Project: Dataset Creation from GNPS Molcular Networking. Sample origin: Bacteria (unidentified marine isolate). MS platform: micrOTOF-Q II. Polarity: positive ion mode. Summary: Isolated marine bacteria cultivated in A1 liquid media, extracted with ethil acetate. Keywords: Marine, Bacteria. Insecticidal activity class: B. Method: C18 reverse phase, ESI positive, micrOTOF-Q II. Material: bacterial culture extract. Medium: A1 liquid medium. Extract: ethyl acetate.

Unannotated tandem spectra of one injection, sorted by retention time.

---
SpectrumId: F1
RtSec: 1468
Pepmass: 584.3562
mz_values: [95.1021, 96.0830, 105.0686, 106.0666, 121.0610, 133.0821, 173.0562, 269.1530, 271.0608, 271.1521, 285.0765, 286.0871, 291.2199, 298.0900, 313.1912, 329.1909, 330.1654, 357.1885, 358.2556, 359.2042, 360.2011, 373.1974, 383.3273, 419.2381, 463.2633, 464.2794, 501.3889, 502.3659, 549.4066, 567.1132, 567.3341, 568.1060, 568.3290, 582.2956, 582.4485, 584.3608]
intensity_values: [6, 5, 78, 8, 20, 10, 7, 15, 6, 9, 14, 7, 7, 8, 10, 9, 10, 9, 8, 75, 12, 14, 7, 8, 100, 28, 11, 11, 7, 8, 26, 6, 11, 7, 6, 20]

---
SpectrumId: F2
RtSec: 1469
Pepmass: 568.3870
mz_values: [93.0647, 99.0386, 115.0494, 117.0730, 121.0663, 133.0814, 219.2435, 262.0798, 267.0583, 270.0378, 270.1696, 273.2160, 279.0592, 285.0739, 291.2296, 297.0746, 308.7310, 309.1920, 321.1117, 331.2596, 336.3128, 355.1539, 367.1010, 368.2291, 369.2573, 396.0523, 414.2998, 441.3036, 449.3709, 459.2661, 476.3095, 517.3573, 536.2323, 538.3945, 549.0639, 555.3830]
intensity_values: [25, 29, 27, 31, 27, 63, 31, 27, 32, 100, 24, 26, 24, 22, 100, 87, 33, 40, 25, 28, 27, 24, 23, 23, 31, 27, 57, 25, 28, 24, 31, 46, 25, 32, 26, 42]

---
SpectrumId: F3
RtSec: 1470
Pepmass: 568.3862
mz_values: [93.0666, 114.0498, 121.0646, 147.1070, 270.0179, 273.2111, 279.0569, 283.1652, 285.0782, 291.2253, 292.2350, 295.6925, 297.1484, 298.0906, 309.1925, 319.2650, 323.1888, 330.7275, 335.2505, 337.2419, 345.2715, 371.2695, 375.2178, 397.2464, 413.1411, 414.2935, 415.3096, 453.3019, 490.2874, 491.1250, 533.4140, 534.3309, 535.3370, 548.3436, 549.0568, 553.2028]
intensity_values: [24, 21, 41, 24, 36, 19, 49, 19, 97, 100, 19, 23, 28, 24, 20, 31, 24, 25, 25, 20, 21, 25, 22, 21, 21, 67, 52, 21, 20, 21, 20, 31, 23, 19, 38, 26]

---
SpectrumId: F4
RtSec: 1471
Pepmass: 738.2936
mz_values: [130.0351, 173.0558, 201.0547, 270.0298, 279.0625, 282.1837, 290.2235, 299.0837, 323.0851, 343.1180, 389.3535, 394.3061, 431.3143, 446.3158, 453.1775, 492.3487, 511.8416, 527.2995, 532.0313, 538.2460, 539.2697, 539.3580, 574.4130, 586.9193, 587.1254, 593.5677, 594.5634, 597.3041, 674.1994, 693.1524, 720.2867, 721.3136, 722.3099, 735.4629, 736.2672, 736.4969]
intensity_values: [23, 24, 30, 43, 33, 22, 21, 21, 24, 22, 19, 22, 20, 19, 26, 21, 23, 28, 20, 95, 25, 28, 22, 19, 20, 21, 24, 21, 19, 21, 100, 46, 37, 24, 41, 51]

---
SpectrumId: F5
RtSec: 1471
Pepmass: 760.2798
mz_values: [93.0615, 110.0822, 121.0601, 125.0081, 184.0711, 258.0724, 292.2029, 354.1088, 399.1392, 402.1246, 403.1291, 409.2556, 428.1158, 429.3987, 443.2991, 449.3130, 464.3349, 468.1909, 485.3106, 500.2044, 504.2202, 512.1479, 543.2495, 544.1989, 545.1871, 560.2242, 561.2520, 585.1624, 609.1285, 640.1925, 742.2432, 757.4670, 758.1373, 758.3295, 758.5476, 760.2759]
intensity_values: [5, 4, 4, 5, 7, 4, 6, 6, 4, 7, 6, 4, 5, 5, 4, 4, 4, 4, 6, 10, 4, 4, 4, 13, 10, 11, 4, 5, 4, 5, 8, 6, 4, 5, 18, 100]

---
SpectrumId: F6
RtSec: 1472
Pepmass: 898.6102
mz_values: [121.0664, 172.0972, 269.1604, 306.0977, 316.1648, 317.0356, 329.9488, 335.1505, 336.1216, 343.1214, 359.1161, 392.2999, 409.3093, 423.3832, 437.2563, 455.2245, 501.2844, 502.3846, 517.2821, 520.0616, 520.1766, 524.1533, 574.9385, 585.1468, 603.3240, 615.3585, 710.2891, 718.3463, 742.1348, 754.4581, 771.8641, 787.4217, 798.5085, 883.4386, 884.4575, 886.5382]
intensity_values: [42, 71, 47, 55, 68, 50, 41, 57, 79, 46, 38, 39, 49, 38, 42, 50, 46, 62, 34, 57, 37, 43, 41, 38, 100, 42, 37, 34, 45, 66, 46, 49, 38, 50, 50, 54]

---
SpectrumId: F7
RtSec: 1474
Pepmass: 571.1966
mz_values: [107.0430, 109.0919, 121.0627, 173.1073, 270.0380, 275.1292, 279.0861, 280.0575, 284.9534, 285.0728, 286.0764, 287.0935, 291.2323, 297.0743, 318.2171, 321.1539, 321.2637, 338.2440, 339.2735, 373.2380, 414.2935, 414.7704, 425.2693, 433.2509, 480.8475, 499.3755, 500.3629, 509.3741, 518.4042, 551.1397, 553.1782, 553.3530, 554.1873, 554.4429, 555.3804, 556.3703]
intensity_values: [11, 6, 6, 4, 4, 9, 8, 4, 5, 100, 28, 10, 8, 65, 5, 5, 5, 5, 5, 5, 7, 5, 6, 5, 6, 5, 5, 5, 5, 5, 32, 5, 18, 5, 5, 5]

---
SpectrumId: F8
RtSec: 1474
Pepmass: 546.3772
mz_values: [91.0475, 105.0664, 107.0836, 109.1004, 120.0488, 121.0538, 124.0696, 133.0912, 147.0901, 262.1598, 273.2165, 277.2034, 278.2095, 283.2370, 284.2459, 291.2251, 293.0655, 299.8568, 309.2014, 323.1780, 328.2059, 335.1034, 335.2421, 343.1364, 357.2788, 367.2737, 385.2816, 403.2704, 451.2207, 467.3329, 469.4317, 495.3380, 526.1673, 544.0984, 544.2954, 544.4330]
intensity_values: [23, 76, 51, 41, 31, 46, 25, 62, 26, 25, 31, 28, 27, 28, 27, 100, 24, 27, 35, 30, 25, 22, 42, 27, 22, 28, 27, 41, 47, 25, 22, 23, 24, 25, 33, 27]

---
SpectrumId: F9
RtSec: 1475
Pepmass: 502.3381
mz_values: [89.0611, 105.0619, 107.0453, 107.9982, 119.0728, 121.0803, 125.1360, 143.0875, 158.1065, 247.1991, 259.0908, 277.2118, 279.2669, 291.2319, 297.0847, 307.0557, 309.1658, 313.0863, 331.3509, 346.1373, 359.9839, 373.2010, 396.3346, 407.3561, 430.7644, 439.1855, 441.1943, 467.3696, 479.1588, 482.3343, 483.2292, 483.3279, 485.4142, 486.0652, 487.2313, 500.4015]
intensity_values: [27, 30, 27, 35, 27, 35, 37, 32, 32, 36, 33, 47, 29, 51, 33, 75, 35, 40, 34, 33, 28, 31, 29, 34, 39, 37, 45, 30, 28, 31, 36, 32, 32, 34, 31, 100]

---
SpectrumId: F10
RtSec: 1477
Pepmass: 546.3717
mz_values: [91.0511, 105.0709, 107.0431, 118.0762, 119.0625, 122.0737, 133.0804, 269.0636, 273.2194, 283.1668, 289.2310, 291.2255, 292.2325, 293.2434, 302.1522, 309.1922, 313.1960, 317.2435, 335.2558, 337.1955, 343.1287, 353.2279, 354.2401, 399.2704, 404.2167, 527.3457, 530.2999, 533.3225, 544.1597, 544.3789]
intensity_values: [23, 27, 27, 14, 15, 15, 36, 16, 16, 22, 21, 100, 34, 22, 15, 14, 16, 16, 20, 17, 19, 24, 15, 18, 16, 20, 14, 15, 19, 27]

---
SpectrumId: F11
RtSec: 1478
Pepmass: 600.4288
mz_values: [91.0546, 93.0657, 95.0862, 109.1074, 111.1128, 119.0813, 130.0458, 133.0815, 265.1680, 275.2629, 290.2178, 293.2647, 297.1302, 298.1957, 309.1942, 327.2015, 354.2603, 356.1618, 357.2588, 358.1853, 359.1939, 371.2181, 389.2561, 397.2483, 398.1433, 425.1715, 442.2827, 459.1205, 483.3568, 503.3152, 547.3513, 573.1479, 582.3364, 585.4224, 598.2017, 598.3395]
intensity_values: [35, 29, 100, 30, 37, 30, 28, 34, 39, 59, 29, 57, 31, 30, 47, 69, 68, 31, 34, 35, 28, 45, 40, 31, 32, 29, 39, 29, 36, 28, 72, 29, 31, 29, 43, 34]

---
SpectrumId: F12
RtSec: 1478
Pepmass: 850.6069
mz_values: [115.0651, 119.0423, 121.0549, 122.0532, 129.0823, 133.0828, 135.1133, 267.1720, 286.9991, 294.1112, 299.1079, 308.0305, 341.0170, 343.1314, 350.2474, 351.2623, 358.0771, 359.3057, 371.0907, 440.3500, 447.1371, 459.2643, 467.0917, 478.2914, 479.1017, 485.3140, 522.3223, 541.3478, 553.2850, 567.4789, 672.1355, 711.4252, 804.3431, 820.3253, 837.5527, 850.6193]
intensity_values: [34, 32, 44, 30, 33, 56, 33, 32, 50, 41, 31, 38, 32, 93, 32, 35, 35, 45, 73, 39, 31, 34, 36, 32, 35, 48, 43, 37, 43, 36, 35, 32, 35, 33, 100, 94]

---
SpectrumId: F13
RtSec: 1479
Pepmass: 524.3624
mz_values: [107.0837, 110.9866, 121.0670, 131.0705, 133.0846, 173.0701, 254.0868, 271.0913, 273.2183, 283.0228, 283.1777, 287.2716, 291.2382, 292.2491, 297.1663, 299.2186, 313.0420, 317.2398, 322.2133, 328.1880, 335.2450, 336.2488, 388.2313, 394.1391, 425.2310, 459.2978, 469.2394, 477.1933, 491.3832, 503.3280, 504.1551, 507.1282, 509.3851, 521.3634, 522.1324, 522.3830]
intensity_values: [32, 25, 69, 34, 98, 26, 31, 24, 43, 24, 37, 24, 100, 24, 35, 27, 27, 26, 39, 40, 32, 34, 24, 30, 25, 26, 24, 25, 24, 40, 26, 40, 28, 29, 30, 59]

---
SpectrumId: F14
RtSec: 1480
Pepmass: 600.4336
mz_values: [95.0863, 96.0741, 123.1151, 133.0852, 204.1103, 254.1398, 276.1922, 276.2716, 282.1957, 283.1779, 285.0662, 287.1530, 303.1169, 307.1692, 323.2572, 327.1869, 332.2649, 337.2978, 338.3087, 353.2198, 367.2897, 386.2284, 415.2608, 450.2576, 459.2576, 469.4220, 503.3019, 514.3931, 530.3308, 547.3395, 581.1383, 581.4061, 591.3619]
intensity_values: [30, 32, 69, 74, 28, 29, 34, 33, 43, 37, 36, 37, 29, 39, 29, 30, 29, 100, 37, 62, 31, 28, 61, 33, 29, 31, 29, 29, 31, 51, 30, 49, 47]

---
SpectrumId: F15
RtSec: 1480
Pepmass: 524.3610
mz_values: [91.0524, 97.0559, 105.0643, 109.0579, 117.0770, 121.0681, 133.0807, 134.0982, 149.0992, 268.2950, 271.0691, 273.2258, 291.2338, 303.1436, 307.2248, 309.1817, 314.1278, 317.2509, 319.2558, 321.2036, 323.1961, 328.1996, 335.2508, 336.2277, 341.2192, 359.2007, 382.4307, 391.1425, 395.2441, 397.2499, 429.2372, 435.3087, 441.2718, 504.1063, 521.3409, 522.3075]
intensity_values: [13, 15, 36, 14, 18, 23, 26, 21, 13, 13, 21, 21, 100, 13, 14, 19, 12, 19, 12, 16, 15, 16, 31, 12, 13, 21, 13, 14, 15, 13, 19, 13, 20, 14, 27, 55]

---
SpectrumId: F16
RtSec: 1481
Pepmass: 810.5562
mz_values: [109.0946, 147.0758, 174.1394, 177.1046, 292.2325, 299.7005, 307.0500, 313.2693, 316.1091, 335.2351, 355.2632, 362.1512, 371.2450, 373.2805, 414.1558, 539.2899, 546.3953, 546.9729, 551.5389, 552.4972, 613.2963, 615.2014, 622.3717, 673.2953, 717.2244, 725.5067, 743.5342, 751.5989, 761.4972, 762.5541, 779.5277, 793.5010, 794.5456, 795.5491, 804.0104, 810.5527]
intensity_values: [11, 8, 7, 8, 10, 10, 7, 31, 7, 12, 7, 8, 10, 7, 7, 20, 7, 7, 21, 9, 8, 7, 8, 7, 10, 9, 7, 7, 8, 7, 8, 15, 12, 12, 7, 100]

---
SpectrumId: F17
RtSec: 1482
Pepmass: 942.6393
mz_values: [111.1094, 259.0931, 267.0542, 292.2370, 316.2054, 321.1483, 325.2207, 345.1326, 347.2483, 351.1682, 360.1126, 414.1022, 415.3007, 432.1085, 441.3524, 466.2525, 469.2486, 493.3620, 495.9150, 538.1233, 589.4182, 603.3002, 645.4333, 649.4233, 673.4691, 708.3331, 720.4318, 742.5454, 748.5967, 780.3396, 800.0190, 808.5737, 809.5801, 819.4791, 851.1741, 896.0677]
intensity_values: [58, 56, 48, 53, 44, 49, 42, 62, 62, 42, 84, 42, 62, 51, 58, 49, 39, 44, 49, 51, 47, 68, 42, 49, 42, 40, 56, 45, 64, 42, 43, 83, 100, 43, 56, 48]

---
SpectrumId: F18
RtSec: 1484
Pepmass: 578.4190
mz_values: [95.0810, 103.0303, 107.0882, 108.0820, 109.0980, 110.1025, 119.0394, 121.0673, 133.0794, 205.9613, 265.1584, 275.2650, 277.2209, 278.2221, 279.2343, 309.1837, 321.2498, 324.3119, 333.1717, 340.7532, 343.1229, 353.2184, 381.3525, 447.2517, 448.2622, 479.3880, 480.3942, 496.4254, 501.3743, 503.3063, 557.4577, 559.3909, 564.4872, 573.3546, 576.4186]
intensity_values: [100, 20, 23, 18, 31, 26, 18, 17, 82, 16, 36, 43, 40, 29, 15, 41, 17, 21, 18, 18, 16, 44, 22, 22, 26, 75, 25, 37, 61, 27, 16, 74, 15, 21, 59]

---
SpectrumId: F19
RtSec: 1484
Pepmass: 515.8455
mz_values: [84.9033, 92.0608, 108.0348, 111.0925, 112.0554, 133.0916, 256.1703, 269.1902, 275.1563, 277.1436, 284.1479, 289.2560, 291.2318, 292.2301, 304.9102, 308.1315, 317.2482, 319.2071, 322.1233, 322.2156, 339.2549, 343.1130, 349.1492, 353.2560, 354.2486, 355.2851, 371.2678, 383.3081, 403.2328, 436.1879, 441.1502, 443.9933, 461.0537, 481.2070, 484.1023, 514.3037]
intensity_values: [38, 40, 38, 39, 49, 68, 40, 44, 33, 31, 35, 37, 59, 100, 31, 41, 34, 37, 44, 34, 34, 44, 35, 33, 43, 52, 40, 37, 34, 37, 36, 34, 34, 44, 35, 34]

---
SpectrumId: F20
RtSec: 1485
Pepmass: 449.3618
mz_values: [91.0525, 95.0818, 105.0670, 107.0866, 116.0595, 119.0847, 121.0700, 184.9102, 255.2007, 270.0288, 271.2335, 285.1504, 297.1072, 301.2242, 318.1999, 320.2386, 323.1462, 330.2579, 338.2584, 346.3015, 349.3145, 350.3199, 365.2253, 369.2930, 378.2040, 382.1011, 391.1447, 391.3703, 397.2915, 399.3283, 408.0946, 413.3157, 414.3501, 415.3183, 422.9465, 423.1292]
intensity_values: [48, 73, 35, 36, 39, 60, 29, 29, 34, 31, 34, 27, 34, 34, 29, 28, 41, 28, 29, 63, 100, 86, 31, 34, 35, 44, 28, 34, 48, 80, 35, 43, 26, 24, 34, 34]

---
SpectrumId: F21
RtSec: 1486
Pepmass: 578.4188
mz_values: [95.0780, 97.1040, 105.0632, 107.0536, 107.0809, 109.0995, 130.0376, 133.0768, 141.0921, 265.1613, 275.2693, 277.2132, 283.1679, 309.1830, 322.2379, 327.2360, 337.2845, 338.3052, 353.2037, 353.7776, 362.1963, 369.2879, 381.3556, 415.2513, 441.2669, 447.2774, 472.3448, 473.3154, 479.3916, 501.3666, 518.3009, 559.3857, 560.3650, 563.3236, 564.3474, 576.4034]
intensity_values: [32, 54, 24, 20, 26, 100, 30, 23, 20, 51, 27, 41, 26, 32, 17, 18, 21, 25, 48, 19, 17, 21, 25, 20, 32, 38, 18, 21, 53, 85, 26, 58, 27, 28, 19, 47]

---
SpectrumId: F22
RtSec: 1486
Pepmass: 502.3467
mz_values: [103.0487, 105.0755, 107.0461, 108.0481, 109.0974, 117.0838, 121.0643, 129.0694, 131.0807, 133.0974, 136.0539, 247.2029, 268.1795, 289.2086, 291.2288, 292.2404, 293.1983, 299.1832, 309.1997, 317.2552, 333.2437, 335.2457, 343.1273, 347.1677, 359.2005, 366.1455, 379.6614, 397.2268, 405.3116, 429.2595, 433.3965, 465.3308, 470.3447, 483.3544, 499.4012, 500.3982]
intensity_values: [9, 10, 10, 9, 6, 9, 49, 6, 14, 13, 7, 12, 6, 9, 100, 13, 6, 17, 7, 12, 8, 8, 10, 6, 10, 6, 7, 18, 10, 7, 6, 10, 7, 9, 7, 35]

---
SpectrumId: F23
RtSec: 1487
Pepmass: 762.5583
mz_values: [89.0428, 107.0341, 109.0683, 126.0430, 130.0445, 133.0974, 270.0332, 282.1627, 291.2300, 295.0594, 309.1804, 329.2076, 343.1368, 353.2386, 355.1705, 394.0990, 415.2707, 430.1665, 448.1254, 466.1384, 518.3226, 547.3175, 551.3996, 576.3391, 587.3843, 591.3937, 597.5381, 617.4024, 729.4095, 745.5316, 746.5271, 749.5010, 749.6642, 760.2384, 760.5869, 762.5562]
intensity_values: [3, 2, 3, 2, 2, 3, 3, 2, 4, 2, 3, 2, 4, 2, 2, 2, 3, 2, 2, 2, 2, 3, 3, 2, 4, 4, 2, 3, 3, 20, 6, 16, 4, 5, 64, 100]

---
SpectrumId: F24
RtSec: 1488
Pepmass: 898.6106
mz_values: [96.9073, 104.0548, 279.0503, 304.2477, 305.1156, 311.2953, 347.2672, 353.1095, 356.1042, 365.1258, 371.2214, 390.1765, 397.1523, 420.2297, 421.3295, 437.2657, 444.2636, 459.2420, 479.1175, 485.3307, 501.3017, 517.1420, 541.4191, 582.3135, 600.3012, 601.3321, 603.1772, 603.3251, 603.5043, 604.3150, 616.1073, 629.3616, 645.3802, 719.5599, 791.1539, 828.3798]
intensity_values: [55, 93, 68, 64, 73, 55, 46, 59, 73, 64, 54, 59, 57, 93, 73, 54, 80, 54, 57, 55, 59, 73, 57, 52, 48, 62, 54, 100, 48, 100, 70, 57, 54, 71, 70, 52]

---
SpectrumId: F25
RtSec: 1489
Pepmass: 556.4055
mz_values: [95.0827, 109.0967, 126.0431, 133.0907, 221.1552, 273.2527, 275.2694, 285.1582, 297.0774, 301.2003, 322.6557, 327.1997, 337.3052, 343.1240, 344.1184, 345.1183, 353.2078, 355.1960, 355.2926, 357.2765, 366.2860, 371.2333, 381.3391, 395.2180, 397.2449, 399.2581, 406.2675, 414.1579, 434.4328, 439.2513, 459.2665, 539.4331, 547.3146, 554.2842, 554.4418, 554.5905]
intensity_values: [100, 75, 33, 56, 36, 34, 47, 38, 66, 34, 34, 34, 62, 66, 45, 34, 40, 42, 36, 35, 35, 79, 36, 35, 62, 34, 43, 35, 34, 40, 56, 45, 84, 35, 49, 38]

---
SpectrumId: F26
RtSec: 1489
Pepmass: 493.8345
mz_values: [91.0518, 98.9777, 100.0825, 110.0549, 116.0749, 121.0858, 130.0428, 131.0885, 141.1432, 264.1000, 273.2131, 277.1205, 282.0090, 283.1988, 290.2149, 291.2364, 303.2322, 304.2091, 323.1541, 327.2724, 334.2348, 335.2390, 343.1356, 353.8752, 354.2032, 357.1302, 405.1212, 416.1389, 428.2851, 435.1101, 443.3075, 451.1044, 462.3329, 477.0944, 479.3396, 490.8934]
intensity_values: [8, 10, 9, 11, 12, 10, 100, 10, 9, 11, 11, 10, 11, 9, 8, 11, 9, 8, 11, 10, 13, 11, 16, 11, 9, 8, 9, 10, 9, 10, 9, 12, 10, 17, 10, 10]

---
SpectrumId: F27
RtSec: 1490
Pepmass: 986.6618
mz_values: [133.0841, 273.2467, 280.2567, 291.2391, 292.2396, 297.0918, 302.1055, 343.1322, 345.1431, 353.2067, 358.0729, 370.1395, 372.2239, 384.1560, 423.0836, 423.1985, 451.2813, 460.3412, 592.1672, 619.2022, 638.2226, 647.3282, 663.2535, 664.2806, 674.5042, 682.6072, 690.3756, 691.2707, 740.9242, 753.7169, 763.4753, 793.4965, 831.8456, 881.1753, 970.6541, 986.6557]
intensity_values: [10, 5, 4, 8, 11, 4, 4, 7, 4, 5, 5, 4, 5, 6, 4, 4, 4, 5, 5, 4, 5, 5, 5, 5, 6, 4, 4, 5, 4, 5, 4, 4, 4, 4, 5, 100]

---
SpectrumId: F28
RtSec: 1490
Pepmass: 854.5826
mz_values: [121.0521, 122.0670, 133.0875, 291.2301, 292.2380, 304.2272, 309.1988, 311.2873, 312.1227, 340.2139, 341.0717, 355.1939, 356.1867, 381.1180, 390.2522, 397.2388, 399.2136, 404.2043, 427.3777, 445.2993, 448.3559, 498.2142, 503.1852, 550.3878, 553.1573, 558.1597, 610.3104, 694.1472, 717.3372, 727.1024, 783.2725, 803.6367, 807.2897, 808.0189, 838.5671, 839.5559]
intensity_values: [33, 55, 28, 50, 66, 31, 30, 28, 24, 24, 24, 31, 32, 29, 27, 32, 30, 33, 66, 37, 27, 30, 24, 33, 35, 31, 25, 28, 32, 32, 35, 31, 28, 26, 100, 86]

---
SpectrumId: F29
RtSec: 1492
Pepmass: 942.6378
mz_values: [109.1068, 111.0888, 121.0840, 133.0812, 147.0857, 164.9931, 289.2442, 291.2378, 293.2680, 297.0823, 324.1989, 324.3387, 343.1327, 371.2274, 409.2747, 455.2456, 506.3670, 527.1885, 598.2815, 614.2585, 623.2047, 625.5075, 646.2055, 652.4758, 660.1324, 697.3196, 712.8301, 759.8934, 808.6071, 831.2021, 838.5077, 881.2085, 885.1781, 892.5493, 913.5471, 926.6365]
intensity_values: [36, 42, 57, 40, 47, 64, 33, 45, 41, 43, 46, 43, 44, 53, 31, 45, 33, 53, 34, 57, 41, 42, 31, 36, 44, 42, 49, 38, 100, 38, 38, 40, 38, 49, 39, 42]

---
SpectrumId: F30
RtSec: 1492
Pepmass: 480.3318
mz_values: [89.0345, 91.0500, 93.0621, 103.0497, 104.0591, 105.0665, 107.0847, 117.0657, 121.0635, 133.0810, 134.0900, 177.1158, 271.1645, 291.2349, 292.2362, 309.1863, 310.2153, 316.1145, 317.7072, 323.1953, 327.2061, 335.2465, 336.2556, 341.2154, 343.1302, 344.1407, 351.2956, 353.2160, 385.2276, 395.2101, 432.1262, 434.1258, 459.2790, 462.3521, 463.2101, 478.2278]
intensity_values: [16, 42, 24, 29, 15, 23, 15, 15, 100, 54, 29, 20, 20, 87, 25, 27, 15, 20, 14, 21, 20, 27, 18, 19, 91, 19, 15, 30, 19, 14, 25, 28, 34, 15, 14, 18]

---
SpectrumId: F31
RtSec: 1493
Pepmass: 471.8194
mz_values: [95.0857, 101.9932, 107.0406, 113.0937, 119.0820, 121.0712, 267.1499, 283.0551, 283.2099, 291.2227, 296.1001, 297.0599, 311.1834, 316.1281, 322.1364, 335.2313, 343.1355, 355.1218, 377.3214, 384.1684, 389.2886, 390.3020, 391.1441, 394.3246, 395.3023, 399.3536, 405.2433, 429.2960, 435.3435, 440.2921, 441.2015, 445.1353, 452.1107, 452.3802, 470.1842, 470.2893]
intensity_values: [25, 43, 33, 26, 64, 84, 31, 37, 43, 33, 51, 58, 36, 45, 26, 27, 87, 34, 32, 34, 100, 37, 33, 32, 31, 43, 32, 93, 33, 27, 26, 29, 34, 44, 51, 26]

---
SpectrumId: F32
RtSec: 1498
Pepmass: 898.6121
mz_values: [99.0389, 120.0436, 131.0683, 148.0817, 273.2152, 283.1780, 289.2489, 291.2236, 292.2428, 297.1647, 301.1266, 307.2661, 316.1093, 319.2456, 320.0566, 333.9800, 343.1420, 351.0387, 391.2745, 424.3271, 441.3911, 471.2223, 495.0809, 499.3583, 530.3045, 564.4219, 600.2064, 623.1385, 655.4035, 664.2540, 751.7200, 767.6848, 882.5856, 882.7886, 883.6166, 884.6026]
intensity_values: [27, 27, 43, 33, 56, 40, 30, 61, 30, 25, 28, 30, 27, 30, 30, 26, 39, 29, 30, 27, 32, 30, 40, 27, 26, 30, 31, 28, 26, 26, 35, 26, 100, 30, 73, 87]

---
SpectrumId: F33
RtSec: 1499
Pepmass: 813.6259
mz_values: [119.0805, 321.2476, 339.2680, 371.2953, 372.2948, 373.2995, 389.3020, 390.3107]
intensity_values: [3, 6, 5, 100, 53, 10, 12, 6]

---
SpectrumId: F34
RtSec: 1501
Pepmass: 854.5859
mz_values: [91.0413, 117.0791, 121.0589, 129.0923, 131.0656, 133.0840, 263.0629, 280.2378, 281.1364, 291.2245, 292.2300, 313.2101, 335.2682, 343.1219, 359.0349, 366.1180, 397.2427, 405.0726, 415.2794, 441.2757, 450.3179, 461.1422, 470.3337, 475.3110, 478.1109, 488.0721, 497.3569, 531.4312, 669.3660, 712.4198, 722.4147, 837.5539, 838.5699, 839.5470, 840.5584, 854.5897]
intensity_values: [9, 9, 18, 7, 9, 14, 7, 8, 9, 18, 23, 10, 8, 12, 7, 7, 8, 7, 12, 8, 7, 9, 8, 8, 8, 7, 7, 9, 8, 10, 8, 21, 84, 42, 18, 100]

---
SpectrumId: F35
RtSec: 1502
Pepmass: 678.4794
mz_values: [119.0861, 122.0921, 270.0347, 272.2429, 278.2363, 291.2300, 292.2334, 309.2111, 315.1634, 321.0745, 329.2010, 335.2620, 336.2590, 343.1248, 367.2526, 378.1299, 398.2817, 409.2194, 414.7628, 441.0071, 452.1464, 453.3274, 535.3212, 537.4849, 545.1520, 559.3704, 598.9123, 611.3934, 636.2089, 658.4937, 661.4446, 662.4487, 663.4669, 675.4722, 676.4254, 678.4810]
intensity_values: [2, 2, 4, 1, 2, 6, 4, 2, 2, 2, 2, 4, 3, 3, 2, 2, 3, 1, 2, 2, 2, 2, 4, 3, 2, 2, 2, 2, 2, 3, 40, 11, 3, 2, 4, 100]

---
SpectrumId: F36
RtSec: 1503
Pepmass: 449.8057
mz_values: [103.0552, 105.0555, 107.0778, 109.0968, 116.0834, 137.1322, 160.0854, 166.1253, 253.0812, 267.1212, 272.1704, 274.2521, 276.2229, 291.1982, 295.0531, 298.0828, 301.1308, 333.0914, 341.2729, 342.1603, 343.1298, 345.0735, 346.1658, 365.0975, 367.2251, 384.2430, 399.3318, 404.1674, 407.2016, 408.1424, 414.3089, 415.3146, 428.1590, 433.3444, 435.1417, 448.0945]
intensity_values: [70, 53, 74, 67, 61, 52, 48, 68, 74, 71, 55, 55, 47, 55, 47, 70, 56, 47, 55, 52, 68, 53, 55, 55, 48, 47, 67, 61, 79, 50, 100, 56, 58, 52, 45, 45]

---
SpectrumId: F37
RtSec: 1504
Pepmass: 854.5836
mz_values: [105.0691, 121.0657, 122.0624, 131.0839, 133.0919, 147.0923, 148.0865, 270.0074, 273.2172, 289.1970, 290.2526, 291.2292, 292.2321, 297.1854, 307.1792, 309.1860, 353.2070, 354.2409, 371.2177, 457.0614, 465.3115, 474.2721, 485.2970, 486.2836, 501.2107, 529.3102, 530.3444, 558.3926, 618.4287, 712.4015, 837.5585, 837.8134, 838.3248, 838.5595, 839.5630, 854.5759]
intensity_values: [5, 15, 3, 3, 9, 4, 3, 3, 7, 4, 4, 26, 7, 3, 4, 9, 12, 4, 3, 4, 4, 3, 4, 4, 4, 4, 3, 4, 5, 4, 12, 5, 3, 74, 34, 100]

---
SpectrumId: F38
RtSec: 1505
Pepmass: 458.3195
mz_values: [89.0582, 91.0474, 103.0509, 105.0714, 107.0490, 109.0630, 118.0812, 119.0776, 121.0654, 122.0663, 126.0355, 133.0840, 135.0800, 144.0860, 156.9915, 165.1016, 265.1513, 271.0675, 271.2336, 273.2416, 289.2134, 291.2303, 292.2576, 297.1880, 310.2126, 315.1870, 335.2545, 352.0807, 373.2255, 392.1253, 395.0452, 400.2255, 401.2246, 421.3477, 432.2592, 442.2518]
intensity_values: [22, 33, 31, 30, 35, 26, 22, 20, 67, 22, 22, 26, 19, 19, 19, 20, 27, 22, 22, 25, 24, 65, 21, 21, 19, 23, 38, 25, 20, 21, 23, 100, 20, 35, 20, 38]

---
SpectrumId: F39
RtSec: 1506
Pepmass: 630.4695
mz_values: [102.0900, 121.0594, 130.0487, 133.1057, 283.1758, 287.2562, 288.2676, 289.2442, 291.2369, 294.0911, 295.1059, 299.1868, 307.1994, 316.1694, 317.2206, 335.2564, 352.2098, 353.2283, 355.1445, 371.0937, 415.2599, 429.2511, 442.4879, 459.2800, 460.2701, 473.2780, 491.2914, 525.3802, 599.4111, 613.4553, 614.4741, 615.4227, 616.4051, 617.4274, 617.9517, 630.4709]
intensity_values: [4, 9, 5, 4, 4, 15, 7, 7, 11, 4, 4, 8, 5, 4, 5, 12, 4, 14, 4, 4, 10, 8, 4, 18, 5, 5, 17, 6, 7, 58, 15, 6, 4, 69, 4, 100]

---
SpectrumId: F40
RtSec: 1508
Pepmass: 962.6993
mz_values: [105.0637, 109.1007, 134.0883, 146.9903, 295.9720, 301.1409, 303.0633, 317.1209, 343.1956, 347.1504, 353.0560, 353.2638, 354.2420, 392.1131, 429.0572, 455.2872, 461.3574, 494.2375, 499.2308, 508.1751, 514.1399, 531.4318, 552.2181, 634.4391, 640.3649, 649.1793, 649.4334, 661.4750, 670.3603, 671.2997, 687.1278, 726.4334, 822.3339, 897.1563, 928.6620, 962.7045]
intensity_values: [30, 100, 39, 45, 39, 33, 30, 33, 40, 40, 28, 34, 30, 37, 27, 32, 35, 37, 30, 31, 34, 29, 34, 37, 33, 28, 29, 27, 34, 38, 28, 29, 32, 33, 61, 95]
